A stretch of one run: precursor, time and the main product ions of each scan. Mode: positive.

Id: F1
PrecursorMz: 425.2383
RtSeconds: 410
| Ion m/z | Abundance |
| --- | --- |
| 423.382 | 22 |
| 422.381 | 21 |
| 409.283 | 41 |
| 367.194 | 35 |
| 365.193 | 100 |
| 325.334 | 33 |
| 323.225 | 30 |
| 299.273 | 54 |
| 271.166 | 29 |
| 210.120 | 43 |
| 189.163 | 40 |
| 188.100 | 32 |
| 183.995 | 30 |
| 170.000 | 35 |
| 136.999 | 35 |
| 133.086 | 27 |
| 119.091 | 32 |

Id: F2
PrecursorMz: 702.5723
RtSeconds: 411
| Ion m/z | Abundance |
| --- | --- |
| 700.474 | 15 |
| 697.446 | 22 |
| 693.084 | 16 |
| 686.510 | 36 |
| 685.513 | 100 |
| 655.372 | 15 |
| 639.387 | 16 |
| 629.217 | 15 |
| 607.250 | 16 |
| 582.669 | 17 |
| 507.074 | 16 |
| 503.308 | 34 |
| 465.387 | 16 |
| 438.280 | 15 |
| 372.198 | 16 |
| 365.132 | 45 |
| 363.193 | 29 |
| 361.204 | 31 |
| 353.221 | 24 |
| 343.828 | 17 |
| 337.126 | 20 |
| 283.264 | 24 |
| 271.260 | 30 |
| 271.187 | 15 |
| 221.141 | 23 |
| 219.120 | 37 |
| 183.217 | 15 |
| 181.196 | 16 |
| 178.110 | 14 |
| 172.832 | 15 |
| 153.086 | 16 |
| 142.938 | 16 |
| 134.092 | 15 |
| 133.088 | 45 |
| 117.093 | 16 |
| 113.062 | 17 |

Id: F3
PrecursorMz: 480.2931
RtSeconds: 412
| Ion m/z | Abundance |
| --- | --- |
| 466.381 | 22 |
| 465.378 | 41 |
| 465.318 | 5 |
| 464.787 | 5 |
| 445.387 | 5 |
| 437.331 | 5 |
| 431.161 | 4 |
| 415.181 | 5 |
| 402.317 | 4 |
| 401.345 | 6 |
| 401.314 | 19 |
| 400.951 | 6 |
| 400.309 | 39 |
| 399.308 | 100 |
| 376.199 | 9 |
| 358.183 | 6 |
| 333.189 | 6 |
| 317.177 | 5 |
| 315.285 | 9 |
| 299.077 | 5 |
| 285.801 | 5 |
| 285.183 | 9 |
| 284.185 | 6 |
| 283.174 | 59 |
| 283.022 | 6 |
| 279.102 | 8 |
| 227.201 | 5 |
| 221.138 | 10 |
| 189.165 | 6 |
| 183.207 | 4 |
| 177.111 | 11 |
| 133.086 | 9 |

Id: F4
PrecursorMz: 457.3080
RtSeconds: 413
| Ion m/z | Abundance |
| --- | --- |
| 455.342 | 10 |
| 454.375 | 6 |
| 450.379 | 7 |
| 424.312 | 6 |
| 413.178 | 6 |
| 396.181 | 6 |
| 395.177 | 16 |
| 378.326 | 14 |
| 378.159 | 7 |
| 377.327 | 100 |
| 377.169 | 9 |
| 339.298 | 6 |
| 315.290 | 6 |
| 292.036 | 6 |
| 288.194 | 6 |
| 287.186 | 6 |
| 272.279 | 7 |
| 271.255 | 11 |
| 271.190 | 7 |
| 269.177 | 17 |
| 256.244 | 6 |
| 227.228 | 6 |
| 205.193 | 7 |
| 197.128 | 8 |
| 196.125 | 7 |
| 195.123 | 38 |
| 183.090 | 6 |
| 177.112 | 14 |
| 169.097 | 6 |
| 165.044 | 6 |
| 141.111 | 7 |
| 137.092 | 7 |
| 134.090 | 6 |
| 133.087 | 12 |
| 111.117 | 7 |
| 107.073 | 6 |

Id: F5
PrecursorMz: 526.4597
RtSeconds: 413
| Ion m/z | Abundance |
| --- | --- |
| 523.981 | 4 |
| 512.352 | 5 |
| 511.421 | 7 |
| 510.409 | 28 |
| 509.403 | 100 |
| 489.382 | 5 |
| 470.798 | 5 |
| 448.248 | 8 |
| 399.305 | 7 |
| 361.290 | 5 |
| 329.209 | 7 |
| 328.206 | 9 |
| 327.262 | 4 |
| 327.201 | 54 |
| 315.286 | 7 |
| 309.201 | 8 |
| 290.245 | 4 |
| 287.805 | 4 |
| 283.173 | 12 |
| 266.160 | 4 |
| 265.163 | 10 |
| 256.237 | 6 |
| 239.232 | 4 |
| 239.149 | 6 |
| 221.139 | 12 |
| 203.133 | 5 |
| 201.163 | 6 |
| 193.154 | 5 |
| 185.137 | 6 |
| 183.212 | 10 |
| 178.119 | 4 |
| 177.112 | 14 |
| 154.133 | 4 |
| 149.129 | 4 |
| 146.124 | 4 |
| 133.086 | 15 |

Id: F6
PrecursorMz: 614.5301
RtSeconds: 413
| Ion m/z | Abundance |
| --- | --- |
| 612.021 | 24 |
| 609.378 | 22 |
| 603.395 | 25 |
| 598.462 | 49 |
| 597.452 | 96 |
| 577.049 | 27 |
| 574.101 | 26 |
| 573.301 | 27 |
| 572.083 | 22 |
| 517.438 | 21 |
| 416.259 | 31 |
| 415.253 | 100 |
| 399.314 | 19 |
| 397.248 | 21 |
| 355.231 | 25 |
| 309.275 | 18 |
| 309.195 | 47 |
| 307.212 | 26 |
| 288.010 | 29 |
| 283.264 | 41 |
| 265.162 | 42 |
| 221.142 | 36 |
| 211.972 | 28 |
| 199.205 | 22 |
| 177.110 | 38 |
| 141.113 | 33 |
| 133.088 | 67 |
| 113.129 | 24 |
| 112.090 | 35 |
| 95.090 | 22 |

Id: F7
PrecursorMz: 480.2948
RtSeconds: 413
| Ion m/z | Abundance |
| --- | --- |
| 466.382 | 34 |
| 465.378 | 100 |
| 437.061 | 6 |
| 434.159 | 5 |
| 433.214 | 5 |
| 432.184 | 6 |
| 416.181 | 5 |
| 402.147 | 5 |
| 401.312 | 12 |
| 400.316 | 19 |
| 399.307 | 54 |
| 396.196 | 6 |
| 369.243 | 5 |
| 337.673 | 5 |
| 335.183 | 5 |
| 327.727 | 6 |
| 315.284 | 5 |
| 284.176 | 17 |
| 283.175 | 77 |
| 272.266 | 6 |
| 271.774 | 5 |
| 271.267 | 9 |
| 267.279 | 5 |
| 265.160 | 5 |
| 239.152 | 10 |
| 211.078 | 7 |
| 195.125 | 12 |
| 183.211 | 10 |
| 177.109 | 27 |
| 172.177 | 5 |
| 162.138 | 5 |
| 141.118 | 5 |
| 141.095 | 6 |
| 133.087 | 21 |
| 129.959 | 6 |
| 109.095 | 6 |

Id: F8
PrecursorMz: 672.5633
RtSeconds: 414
| Ion m/z | Abundance |
| --- | --- |
| 665.109 | 21 |
| 664.458 | 19 |
| 656.511 | 34 |
| 655.497 | 43 |
| 653.431 | 16 |
| 643.052 | 15 |
| 603.107 | 16 |
| 561.132 | 15 |
| 494.293 | 22 |
| 443.230 | 19 |
| 411.316 | 16 |
| 401.211 | 15 |
| 383.188 | 15 |
| 365.102 | 17 |
| 349.252 | 26 |
| 347.277 | 24 |
| 331.185 | 54 |
| 329.204 | 16 |
| 309.289 | 18 |
| 289.235 | 26 |
| 283.263 | 22 |
| 277.129 | 16 |
| 267.286 | 16 |
| 241.133 | 17 |
| 234.173 | 15 |
| 233.174 | 17 |
| 231.195 | 100 |
| 177.112 | 14 |
| 176.133 | 18 |
| 175.129 | 15 |
| 174.157 | 26 |
| 173.154 | 84 |
| 163.077 | 16 |
| 116.113 | 26 |
| 115.111 | 38 |
| 101.101 | 17 |

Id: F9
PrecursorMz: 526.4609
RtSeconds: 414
| Ion m/z | Abundance |
| --- | --- |
| 512.416 | 4 |
| 511.410 | 5 |
| 511.331 | 3 |
| 510.409 | 27 |
| 509.463 | 4 |
| 509.404 | 100 |
| 509.346 | 4 |
| 414.200 | 4 |
| 354.183 | 4 |
| 328.204 | 12 |
| 327.201 | 45 |
| 316.291 | 3 |
| 315.287 | 12 |
| 309.190 | 4 |
| 304.916 | 4 |
| 271.263 | 4 |
| 269.138 | 3 |
| 265.164 | 8 |
| 258.157 | 4 |
| 249.211 | 4 |
| 221.141 | 12 |
| 191.178 | 4 |
| 179.127 | 4 |
| 178.115 | 3 |
| 177.112 | 24 |
| 176.139 | 3 |
| 161.096 | 4 |
| 146.123 | 6 |
| 141.164 | 4 |
| 134.094 | 4 |
| 133.086 | 21 |
| 125.099 | 3 |
| 124.892 | 3 |
| 119.087 | 4 |
| 111.111 | 3 |
| 103.039 | 4 |

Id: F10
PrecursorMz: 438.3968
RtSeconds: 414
| Ion m/z | Abundance |
| --- | --- |
| 423.357 | 8 |
| 422.357 | 14 |
| 421.352 | 60 |
| 395.164 | 6 |
| 386.728 | 6 |
| 378.325 | 5 |
| 372.190 | 5 |
| 355.276 | 4 |
| 354.178 | 5 |
| 353.171 | 8 |
| 351.188 | 5 |
| 315.286 | 4 |
| 315.180 | 6 |
| 277.219 | 5 |
| 251.170 | 4 |
| 241.152 | 7 |
| 240.151 | 18 |
| 239.150 | 100 |
| 223.143 | 5 |
| 201.126 | 5 |
| 195.126 | 8 |
| 189.163 | 6 |
| 183.207 | 12 |
| 177.112 | 9 |
| 155.122 | 5 |
| 151.095 | 5 |
| 133.087 | 18 |
| 131.063 | 5 |
| 127.151 | 6 |
| 126.978 | 6 |

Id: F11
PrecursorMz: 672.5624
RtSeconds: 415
| Ion m/z | Abundance |
| --- | --- |
| 666.422 | 12 |
| 662.537 | 8 |
| 657.505 | 9 |
| 656.512 | 12 |
| 655.501 | 45 |
| 546.302 | 8 |
| 528.361 | 9 |
| 521.397 | 9 |
| 517.129 | 8 |
| 488.950 | 12 |
| 429.269 | 11 |
| 347.278 | 8 |
| 311.292 | 8 |
| 297.197 | 8 |
| 291.737 | 9 |
| 289.241 | 24 |
| 283.263 | 7 |
| 265.161 | 10 |
| 255.222 | 8 |
| 249.204 | 18 |
| 232.197 | 22 |
| 231.195 | 31 |
| 227.135 | 9 |
| 221.146 | 10 |
| 196.088 | 9 |
| 174.155 | 11 |
| 174.086 | 12 |
| 173.155 | 100 |
| 163.078 | 9 |
| 159.140 | 8 |
| 152.066 | 8 |
| 137.930 | 8 |
| 135.114 | 8 |
| 117.090 | 9 |
| 116.118 | 9 |
| 115.111 | 18 |

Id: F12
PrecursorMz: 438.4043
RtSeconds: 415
| Ion m/z | Abundance |
| --- | --- |
| 423.361 | 8 |
| 422.354 | 28 |
| 421.353 | 90 |
| 411.115 | 6 |
| 378.333 | 7 |
| 377.332 | 8 |
| 353.181 | 4 |
| 353.017 | 5 |
| 306.289 | 5 |
| 301.164 | 6 |
| 273.139 | 4 |
| 271.263 | 6 |
| 240.151 | 13 |
| 239.148 | 100 |
| 227.234 | 8 |
| 221.137 | 7 |
| 195.120 | 4 |
| 189.056 | 7 |
| 183.213 | 9 |
| 177.116 | 10 |
| 173.102 | 5 |
| 151.096 | 7 |
| 134.089 | 4 |
| 133.085 | 18 |
| 124.085 | 8 |
| 113.131 | 5 |
| 108.090 | 5 |
| 107.084 | 6 |

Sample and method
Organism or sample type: Homo sapiens
Mass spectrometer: maXis
Sample: material: skin swab
Study: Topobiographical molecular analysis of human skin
